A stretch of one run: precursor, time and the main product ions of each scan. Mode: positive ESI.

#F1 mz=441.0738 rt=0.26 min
Mass,RelativeIntensity
80.948,100
82.945,31
135.002,23
165.002,8
177.003,13
195.012,22
203.053,89
225.033,22
261.011,24
365.106,12

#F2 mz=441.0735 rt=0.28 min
Mass,RelativeIntensity
80.948,87
82.945,26
135.003,18
165.001,10
177.003,13
195.012,21
203.053,100
225.032,18
261.009,17
365.105,9

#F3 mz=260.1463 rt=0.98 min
Mass,RelativeIntensity
118.046,23
125.096,7
127.052,13
144.063,15
162.082,17
171.086,100
180.091,58
199.065,21
217.075,50
235.085,8

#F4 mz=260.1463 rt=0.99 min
Mass,RelativeIntensity
118.046,24
125.096,9
127.052,17
144.063,20
162.082,16
171.086,100
180.091,61
199.064,22
217.075,54
235.085,9

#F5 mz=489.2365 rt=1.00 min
Mass,RelativeIntensity
169.018,6
180.091,7
187.027,13
205.039,26
217.075,18
223.049,7
235.086,9
311.117,28
329.127,100
330.129,17

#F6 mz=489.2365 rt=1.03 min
Mass,RelativeIntensity
171.084,20
180.091,9
187.028,19
199.064,16
205.039,30
217.074,23
235.087,11
311.116,28
329.127,100
330.132,16

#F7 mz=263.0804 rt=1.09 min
Mass,RelativeIntensity
105.034,10
215.022,4
261.132,100

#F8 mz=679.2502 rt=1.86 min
Mass,RelativeIntensity
337.104,51
338.108,10
365.136,100
366.139,24

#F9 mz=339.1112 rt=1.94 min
Mass,RelativeIntensity
105.033,34
149.058,6
163.076,28
215.023,6
217.045,6
337.104,100
339.106,4

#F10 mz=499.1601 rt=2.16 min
Mass,RelativeIntensity
137.059,100
138.063,8
185.047,10
203.060,10
221.071,20
337.104,18
338.110,7
365.133,6
371.080,6
499.163,11

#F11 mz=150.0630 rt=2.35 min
Mass,RelativeIntensity
77.038,21
95.049,31
105.034,100
106.046,8
123.080,5

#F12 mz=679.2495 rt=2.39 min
Mass,RelativeIntensity
337.104,55
338.105,13
365.135,100
366.138,18

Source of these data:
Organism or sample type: Homo sapiens
MS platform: maXis
Preparation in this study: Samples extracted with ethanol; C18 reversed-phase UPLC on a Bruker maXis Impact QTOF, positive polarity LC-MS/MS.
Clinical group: healthy late preterm infant
Method: C18 RP-UPLC maXis Impact positive mode
Material: oral cavity swab
